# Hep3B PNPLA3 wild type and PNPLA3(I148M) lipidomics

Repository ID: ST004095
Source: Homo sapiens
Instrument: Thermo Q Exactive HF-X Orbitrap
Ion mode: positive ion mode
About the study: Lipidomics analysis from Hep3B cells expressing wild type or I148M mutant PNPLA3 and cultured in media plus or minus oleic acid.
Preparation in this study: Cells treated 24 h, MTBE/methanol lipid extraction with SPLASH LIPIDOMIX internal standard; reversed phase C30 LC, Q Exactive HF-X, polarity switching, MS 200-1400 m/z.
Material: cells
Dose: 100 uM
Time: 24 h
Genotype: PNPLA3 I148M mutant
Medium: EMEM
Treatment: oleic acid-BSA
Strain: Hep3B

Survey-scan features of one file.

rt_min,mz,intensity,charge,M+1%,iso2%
19.60,625.5189,2.6e6,-,-,-
19.60,978.8119,2.3e6,1,81,-
19.60,652.5376,1.4e6,-,-,-
19.60,968.8818,1.3e6,-,-,-
19.60,224.1883,1.1e6,-,-,-
19.60,639.5821,8.7e5,-,-,-
19.62,927.7405,7.3e6,1,59,26
19.62,943.7154,3.5e6,1,68,-
19.62,599.5023,1.7e6,-,-,-
19.62,1250.1364,1.4e6,-,-,-
19.62,224.1944,1.2e6,-,-,-
19.63,1699.4771,8.4e6,1,99,-
19.63,1673.4597,5.6e6,1,140,-
19.63,1647.4474,2.9e6,1,113,-
19.63,623.5024,1.7e6,-,-,-
19.63,905.7575,1.6e6,-,-,-
19.63,540.4469,1.5e6,-,-,-
19.64,841.6684,5.6e6,1,47,26
19.66,876.7670,8.0e6,1,64,24
19.66,1602.3838,4.6e6,1,101,56
19.66,813.9046,3.2e6,-,-,-
19.66,863.7872,2.2e6,-,-,-
19.66,520.5084,1.9e6,-,-,-
19.67,1628.3962,4.2e6,1,146,99
19.67,815.6521,2.9e6,1,82,-
19.67,851.7537,2.8e6,-,-,-
19.67,788.2122,1.4e6,-,-,-
19.67,205.4366,1.2e6,-,-,-
19.67,205.4320,1.1e6,-,-,-
19.69,1545.3950,5.7e6,1,135,-
19.69,1576.3696,3.1e6,1,77,-
19.69,205.1808,1.9e6,-,-,-
19.69,644.4944,1.3e6,-,-,-
19.71,827.6589,3.2e6,-,-,-
19.71,839.5937,2.8e6,1,55,-
19.71,854.0068,2.8e6,-,-,-
19.71,205.1861,2.0e6,-,-,-
19.71,211.6846,1.9e6,-,-,-
19.71,211.6902,1.7e6,-,-,-
19.71,211.9356,1.5e6,-,-,-
19.72,214.4548,4.5e6,-,-,-
19.72,1654.4144,3.8e6,1,127,77
19.73,947.7894,6.9e6,-,-,-
19.73,867.6842,5.9e6,-,-,-
19.73,1681.4344,4.0e6,1,79,-
19.73,829.7275,3.1e6,1,46,-
19.73,853.7168,3.0e6,-,-,-
19.73,846.2928,2.0e6,-,-,-
19.73,575.5293,1.7e6,-,-,-
19.75,888.7992,3.4e6,1,73,-
19.75,960.8026,2.4e6,-,-,-
19.75,700.6063,1.3e6,-,-,-
19.76,623.5031,5.0e6,-,-,-
19.76,905.7586,2.4e6,-,-,-
19.76,943.7147,2.4e6,-,-,-
19.76,1828.5415,2.2e6,-,-,-
19.78,1777.5212,5.6e6,1,93,-
19.78,901.7259,5.1e6,1,80,-
19.78,1731.4530,2.0e6,1,102,-
19.78,218.1939,1.4e6,-,-,-
19.79,1680.4279,3.6e6,-,-,-
19.79,879.7357,3.0e6,-,-,-
19.79,597.4871,2.9e6,1,49,-
19.79,1250.1375,2.8e6,1,81,-
19.79,1707.4501,2.7e6,-,-,-
19.79,1267.1603,2.3e6,1,105,-
19.79,218.1886,1.3e6,-,-,-
19.81,902.7800,7.3e6,1,69,26
19.81,339.2893,1.9e6,-,-,-
19.81,584.4732,1.7e6,-,-,-
19.81,930.8032,1.4e6,-,-,-
19.82,868.6867,3.1e6,-,-,-
19.82,313.3211,1.8e6,-,-,-
19.82,1637.4601,1.8e6,1,131,-
19.82,946.8412,1.5e6,-,-,-
19.82,719.6486,1.2e6,-,-,-
19.82,703.6541,1.1e6,-,-,-
19.82,217.1047,9.3e5,-,-,-
19.84,1706.4473,2.6e6,-,-,-
19.84,552.5062,2.3e6,-,-,-
19.84,725.6878,1.4e6,-,-,-
19.84,1471.0341,1.1e6,-,-,-
19.85,782.7228,8.6e6,-,-,-
19.85,799.6796,2.6e6,-,-,-
19.85,880.3537,2.2e6,-,-,-
19.85,865.2810,2.0e6,-,-,-
19.85,968.8826,1.6e6,-,-,-
19.85,866.2731,1.2e6,-,-,-
19.85,881.3718,1.2e6,-,-,-
19.85,556.4419,1.1e6,-,-,-
19.85,282.2789,1.0e6,-,-,-
19.87,914.7774,7.3e6,1,67,-
19.87,928.7945,6.8e6,1,60,-
19.87,1754.5253,5.8e6,-,-,-
19.87,893.6999,4.6e6,1,61,27
19.87,1729.5109,4.4e6,1,48,-
19.87,855.7430,2.8e6,1,65,-
19.87,723.6008,2.8e6,1,41,-
19.87,658.5960,1.7e6,-,-,-
19.87,920.8274,1.4e6,-,-,-
